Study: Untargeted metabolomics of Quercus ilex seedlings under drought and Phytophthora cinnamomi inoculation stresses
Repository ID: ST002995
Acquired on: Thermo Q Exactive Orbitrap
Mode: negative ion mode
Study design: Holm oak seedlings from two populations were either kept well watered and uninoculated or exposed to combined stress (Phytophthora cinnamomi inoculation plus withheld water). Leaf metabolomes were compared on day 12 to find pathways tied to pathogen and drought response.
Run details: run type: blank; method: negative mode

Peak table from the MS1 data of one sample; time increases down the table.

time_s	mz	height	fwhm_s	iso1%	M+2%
803	178.978	1.5e6	10	-	-
803	302.865	6.6e5	8	-	-
803	264.910	5.2e5	9	-	-
803	118.927	5.1e5	40	-	-
803	210.950	4.0e5	5	-	-
803	131.944	3.9e5	3	-	-
803	210.910	3.5e5	5	-	-
803	420.839	2.9e5	7	-	-
803	118.933	2.6e5	6	-	-
803	436.840	2.2e5	6	-	-
803	282.870	2.2e5	5	-	-
803	194.924	2.0e5	9	-	-
803	80.963	1.9e5	18	-	-
803	338.835	1.7e5	4	-	-
803	284.916	2.3e6	13	-	-
803	110.985	1.5e6	12	-	-
803	184.944	9.5e5	9	-	-
803	296.871	5.2e5	15	-	-
803	236.887	5.1e5	12	-	-
803	208.884	4.4e5	5	-	-
803	206.885	4.3e5	5	-	-
803	404.874	4.1e5	6	-	-
803	262.921	3.4e5	10	-	-
803	230.944	3.2e5	4	-	-
803	113.026	2.8e5	4	-	-
803	354.837	2.6e5	8	-	-
803	334.892	2.5e5	8	-	-
803	134.943	2.4e5	6	-	-
803	207.898	1.8e5	14	-	-
803	330.879	3.4e5	9	-	-
803	98.939	2.5e5	5	-	-
803	526.824	2.3e5	10	-	-
803	201.932	1.6e5	23	-	-
804	532.841	4.2e5	14	-	-
804	348.843	3.1e5	15	-	-
804	306.861	2.5e5	6	-	-
804	431.192	1.7e5	7	-	-
804	158.925	5.4e5	28	-	-
804	266.905	3.7e5	7	-	-
804	136.863	2.6e5	7	-	-
804	306.898	2.4e5	3	-	-
804	152.925	1.5e5	3	-	-
804	198.918	2.9e6	28	-	-
804	260.888	7.3e5	8	-	-
804	362.887	2.1e5	10	-	-
804	466.801	1.8e5	6	-	-
804	132.923	1.8e5	13	-	-
805	434.864	1.1e6	14	-	-
805	428.846	5.5e5	10	-	-
805	310.915	3.2e5	11	-	-
805	178.884	3.1e5	28	-	-
805	208.962	2.8e5	18	-	-
805	251.077	2.5e5	12	-	-
805	218.918	2.2e5	9	-	-
805	218.904	1.7e5	8	-	-
805	222.950	3.6e5	11	-	-
805	261.873	3.3e5	12	-	-
805	510.859	2.5e5	42	-	-
805	452.814	1.9e5	9	-	-
805	236.965	1.8e5	4	-	-
805	271.022	1.7e5	3	-	-
805	227.913	1.6e6	16	-	-
805	97.423	4.6e5	4	-	-
805	203.889	2.6e5	8	-	-
805	179.892	2.5e5	8	-	-
805	193.060	1.7e5	4	-	-
806	250.944	7.3e5	8	-	-
806	383.832	5.1e5	20	-	-
806	346.843	4.5e5	16	-	-
806	96.519	3.6e5	3	-	-
806	295.812	2.0e5	15	-	-
806	238.910	1.6e5	9	-	-
806	177.957	6.3e5	10	-	-
806	414.858	2.8e5	13	-	-
806	338.874	2.0e5	16	-	-
806	579.735	1.8e5	5	-	-
806	126.905	1.7e5	8	-	-
806	238.863	1.5e5	17	-	-
807	270.889	7.7e5	11	-	-
807	109.029	1.7e6	15	-	-
807	294.871	6.8e5	18	-	-
807	487.776	3.8e5	20	-	-
807	112.946	3.1e5	4	-	-
807	377.816	3.0e5	10	-	-
807	152.904	2.8e5	16	-	-
807	248.866	2.4e5	4	-	-
807	102.949	2.0e5	10	-	-
807	255.860	1.9e5	7	-	-
807	462.799	1.8e5	9	-	-
807	329.866	1.6e5	3	-	-
807	315.845	2.1e6	31	-	-
807	412.882	1.9e6	52	-	-
807	184.957	7.5e5	10	-	-
807	277.033	5.0e5	26	-	-
807	219.951	4.8e5	12	-	-
807	371.850	3.2e5	13	-	-
807	159.899	2.3e5	8	-	-
807	396.811	1.6e5	9	-	-
807	89.024	1.6e6	8	-	-
807	465.794	1.2e6	36	-	-
807	585.752	3.6e5	20	-	-
807	289.033	3.3e5	21	-	-
807	194.900	3.1e5	72	-	-
807	445.760	1.6e5	12	-	-
808	432.773	2.9e5	16	-	-
808	389.799	2.0e5	12	-	-
808	131.071	1.8e5	20	-	-
808	316.909	1.7e5	22	-	-
809	112.982	1.9e6	1	-	-
809	435.804	2.7e5	12	-	-
809	358.819	1.0e6	30	-	-
809	278.855	3.8e5	22	-	-
809	194.956	2.9e5	39	-	-
809	97.001	1.7e5	13	-	-
809	296.846	6.3e5	22	-	-
809	245.862	3.8e5	25	-	-
809	336.840	3.0e5	20	-	-
809	194.954	2.2e5	24	-	-
810	367.816	8.6e5	22	-	-
810	112.420	4.4e5	2	-	-
810	243.896	2.9e5	34	-	-
810	103.040	2.5e5	23	-	-
810	324.860	2.5e5	34	-	-
810	221.055	1.9e5	13	-	-
810	335.845	1.7e5	16	-	-
810	185.902	1.5e5	23	-	-
810	410.791	7.2e5	24	-	-
810	476.778	2.2e5	15	-	-
810	361.850	3.8e5	22	-	-
810	594.700	1.5e5	10	-	-
811	112.972	3.9e5	6	-	-
811	434.817	2.7e5	24	-	-
811	444.819	2.6e5	16	-	-
811	307.884	2.0e5	16	-	-
811	112.982	1.8e6	7	-	-
811	563.771	6.2e5	30	-	-
811	242.893	2.8e5	28	-	-
811	512.739	1.9e5	15	-	-
811	331.819	1.6e5	6	-	-
811	113.556	7.9e5	8	-	-
812	96.965	6.5e5	3	-	-
812	97.423	3.5e5	4	-	-
812	426.807	2.7e5	21	-	-
812	345.835	2.4e6	31	-	-
812	178.940	3.0e5	34	-	-
812	275.853	2.7e5	15	-	-
812	456.799	2.5e5	16	-	-
812	229.847	1.8e5	17	-	-
812	322.826	1.7e5	28	-	-
812	443.812	2.1e6	36	-	-
813	393.822	1.6e5	9	-	-
813	391.840	1.1e6	46	-	-
813	78.958	2.2e5	11	-	-
813	385.827	1.7e5	4	-	-
813	112.982	1.7e6	3	-	-
813	112.419	8.5e5	6	-	-
813	113.556	8.5e5	2	-	-
813	97.423	4.7e5	2	-	-
813	96.519	4.6e5	2	-	-
813	205.902	3.1e5	43	-	-
813	154.946	1.8e5	25	-	-
813	490.757	1.7e5	18	-	-
813	183.886	1.7e5	27	-	-
813	241.897	2.5e5	8	-	-
813	240.859	2.2e5	21	-	-
814	284.868	5.6e5	55	-	-
814	112.946	2.3e5	3	-	-
814	564.711	1.9e5	14	-	-
814	151.896	3.2e5	30	-	-
814	283.835	2.6e5	21	-	-
815	96.520	3.3e5	3	-	-
815	113.153	1.7e5	5	-	-
815	113.556	6.2e5	3	-	-
816	541.789	5.5e5	29	-	-
816	616.682	2.0e5	23	-	-
816	661.747	1.6e5	23	-	-
816	89.024	1.6e6	1	-	-
816	413.822	6.6e5	31	-	-
816	354.850	4.4e5	36	-	-
816	334.851	2.8e5	25	-	-
816	401.796	1.6e5	11	-	-
816	683.728	1.5e5	15	-	-
816	112.981	1.9e6	2	-	-
817	390.900	2.6e5	30	-	-
817	265.868	2.2e5	8	-	-
817	412.871	1.6e5	22	-	-
818	89.024	1.8e6	2	-	-
818	292.875	2.0e5	14	-	-
818	161.894	2.0e5	23	-	-
818	109.029	1.6e6	14	-	-
818	363.845	5.1e5	29	-	-
818	242.895	2.3e5	5	-	-
818	206.899	3.6e5	35	-	-
818	242.859	2.5e5	33	-	-
819	327.824	2.5e5	19	-	-
819	193.072	2.3e5	21	-	-
819	376.832	1.9e5	23	-	-
819	113.557	7.8e5	3	-	-
819	112.418	7.7e5	6	-	-
819	97.424	4.0e5	3	-	-
819	96.518	4.0e5	7	-	-
820	302.879	1.6e5	20	-	-
820	89.024	1.8e6	4	-	-
820	639.765	2.1e5	37	-	-
820	349.824	1.5e5	32	-	-
820	113.555	4.5e5	1	-	-
821	113.557	5.9e5	3	-	-
821	215.994	1.8e5	11	-	-
821	239.860	1.9e5	15	-	-
821	78.958	1.7e5	3	-	-
821	542.729	1.7e5	23	-	-
821	75.009	6.8e5	22	-	-
822	100.933	2.3e6	10	-	-
822	411.833	1.6e5	5	-	-
822	89.024	1.7e6	3	-	-
822	112.946	2.7e5	5	-	-
822	164.895	2.4e5	24	-	-
822	96.938	1.6e5	5	-	-
823	112.981	2.0e6	7	-	-
823	96.966	9.5e5	6	-	-
823	112.419	7.0e5	4	-	-
823	97.423	3.5e5	4	-	-
823	96.519	3.5e5	6	-	-
823	191.020	2.5e5	38	-	-
824	293.854	3.5e5	36	-	-
825	113.557	7.0e5	2	-	-
825	89.024	1.5e6	5	6	-
825	113.555	6.7e5	3	-	-
825	112.420	6.5e5	3	-	-
826	315.836	2.9e5	36	-	-
826	97.422	3.3e5	3	-	-
827	247.849	7.8e5	48	-	-
828	113.024	7.1e5	15	-	-
828	98.964	2.5e5	33	-	-
828	125.024	2.5e6	33	-	-
828	112.982	1.8e6	2	-	-
828	236.861	1.5e5	32	-	-
829	113.557	6.6e5	3	-	-
829	96.519	3.6e5	5	-	-
829	114.952	1.9e5	45	-	-
829	97.424	3.5e5	5	-	-
829	238.901	1.7e5	34	-	-
831	97.959	1.6e5	18	-	-
831	241.883	1.0e6	62	-	-
832	142.975	3.4e6	58	-	-
832	100.933	2.5e6	7	-	-
832	89.024	1.4e6	1	-	-
832	109.029	1.4e6	5	-	-
832	75.009	6.8e5	8	-	-
832	345.825	4.7e5	48	-	-
832	336.877	2.9e5	46	-	-
832	213.888	2.0e5	28	-	-
832	216.909	1.9e5	22	-	-
832	194.937	2.2e6	56	-	-
832	314.896	7.0e5	51	-	-
832	113.556	3.3e5	4	-	-
832	309.870	1.7e5	15	-	-
832	112.405	1.5e5	17	-	-
833	75.009	6.0e5	2	-	-
834	112.982	1.8e6	3	-	-
835	204.893	2.3e5	48	-	-
836	125.024	2.7e6	4	-	-
836	112.981	2.1e6	5	-	-
836	112.993	5.0e5	5	-	-
836	113.558	3.9e5	4	-	-
837	112.418	5.3e5	6	-	-
838	194.928	3.7e5	31	-	-
838	98.956	1.1e6	55	-	-
839	89.024	1.5e6	2	-	-
839	87.009	6.5e5	64	-	-
839	75.009	6.5e5	4	-	-
839	125.024	2.5e6	4	-	-
839	109.029	1.4e6	4	-	-
839	113.556	5.5e5	4	-	-
839	113.571	1.5e5	29	-	-
840	100.934	2.5e6	9	-	-
840	97.423	2.4e5	5	-	-
840	96.967	7.9e5	3	-	-
840	113.559	1.8e5	3	-	-
841	113.557	4.4e5	2	-	-
841	367.807	1.7e5	28	-	-
842	109.029	1.3e6	3	-	-
842	112.981	2.0e6	8	-	-
842	89.024	1.5e6	3	-	-
843	97.423	2.5e5	8	-	-
844	113.555	4.3e5	2	-	-
844	113.556	7.0e5	6	-	-
845	125.024	2.6e6	6	-	-
845	96.519	2.8e5	4	-	-
845	242.894	2.8e5	27	-	-
845	100.933	2.4e6	10	-	-
845	112.977	3.0e5	5	-	-
845	112.947	2.4e5	26	-	-
846	89.024	1.3e6	5	-	-
847	112.982	1.9e6	2	-	-
848	112.982	1.7e6	9	-	-
848	196.885	4.8e5	48	-	-
849	112.419	6.8e5	10	-	-
849	113.025	6.6e5	2	-	-
849	113.557	6.5e5	5	-	-
849	112.420	6.3e5	2	-	-
850	112.982	2.0e6	3	-	-
850	89.024	1.3e6	4	-	-
850	96.966	7.8e5	2	-	-
851	75.009	7.1e5	5	-	-
851	112.981	2.0e6	5	-	-
854	112.419	7.7e5	5	-	-
854	242.895	2.3e5	28	-	-
854	112.982	2.0e6	7	-	-
854	96.966	8.6e5	10	-	-
855	96.967	5.9e5	4	-	-
856	75.009	6.7e5	2	-	-
856	113.556	7.2e5	6	-	-
856	96.519	3.0e5	3	-	-
856	97.423	2.9e5	2	-	-
857	112.982	1.9e6	7	-	-
857	75.009	6.4e5	4	-	-
857	97.424	2.5e5	1	-	-
858	112.418	5.6e5	1	-	-
858	97.423	2.4e5	1	-	-
859	296.820	1.8e5	27	-	-
859	109.029	1.2e6	24	-	-
859	89.024	1.3e6	7	-	-
859	113.557	3.4e5	3	-	-
860	112.418	7.4e5	2	-	-
861	75.009	6.6e5	4	-	-
863	118.927	4.4e5	6	-	-
863	100.933	2.8e6	17	-	-
863	112.419	6.5e5	2	-	-
863	96.519	2.7e5	1	-	-
863	97.424	2.6e5	2	-	-
865	112.982	1.8e6	8	-	-
865	112.420	5.1e5	2	-	-
865	96.966	6.6e5	3	-	-
866	96.518	1.9e5	4	-	-
867	89.024	1.2e6	3	5	-
867	109.029	1.1e6	3	-	-
867	75.009	6.8e5	3	-	-
868	112.982	1.7e6	4	-	-
869	118.927	5.0e5	9	-	-
870	89.024	1.2e6	3	-	-
871	75.009	6.4e5	3	-	-
872	113.025	5.8e5	3	-	-
872	113.000	1.8e5	2	-	-
872	113.556	6.0e5	4	-	-
872	100.933	2.6e6	7	-	-
872	96.966	6.4e5	11	-	-
872	99.926	2.9e5	19	-	-
872	113.554	3.1e5	2	-	-
873	112.420	5.7e5	2	-	-
873	97.423	2.2e5	4	-	-
873	96.520	2.1e5	3	-	-
873	89.024	1.1e6	1	-	-
873	118.927	4.4e5	6	-	-
874	100.934	2.4e6	5	-	-
874	96.966	6.6e5	4	-	-
874	113.557	6.0e5	4	-	-
874	112.418	6.0e5	2	-	-
874	97.424	2.3e5	4	-	-
874	96.518	2.3e5	7	-	-
875	113.025	5.6e5	2	-	-
876	75.009	6.5e5	2	-	-
877	112.419	5.7e5	2	-	-
878	112.982	1.7e6	4	-	-
878	109.029	1.2e6	21	-	-
878	140.986	2.8e5	21	-	-
879	89.024	1.1e6	1	-	-
879	112.418	5.9e5	3	-	-
879	113.557	5.7e5	4	-	-
879	97.424	2.6e5	6	-	-
879	98.974	9.8e5	19	-	-
880	100.934	2.3e6	4	-	-
880	89.024	1.2e6	3	-	-
881	75.009	7.0e5	4	-	-
881	118.927	4.3e5	3	-	-
881	112.419	8.2e5	2	-	-
881	97.423	3.0e5	3	-	-
881	96.520	2.9e5	2	-	-
881	112.421	2.0e5	3	-	-
882	96.519	2.9e5	4	-	-
882	100.933	2.4e6	2	-	-
882	75.009	5.7e5	3	-	-
884	89.024	1.1e6	3	-	-
884	118.927	4.6e5	4	-	-
885	100.934	2.1e6	1	-	-
885	89.024	1.1e6	2	-	-
886	113.556	8.8e5	6	-	-
886	112.419	8.6e5	5	-	-
886	113.024	5.9e5	4	-	-
886	97.423	3.0e5	5	-	-
886	75.009	5.8e5	4	-	-
886	118.927	4.1e5	2	-	-
886	96.519	2.9e5	7	-	-
886	113.153	1.5e5	3	-	-
888	112.418	6.1e5	2	-	-
888	118.927	4.7e5	6	-	-
890	113.555	5.3e5	1	-	-
891	113.557	5.4e5	2	-	-
891	96.520	2.3e5	4	-	-
892	100.933	2.3e6	8	-	-
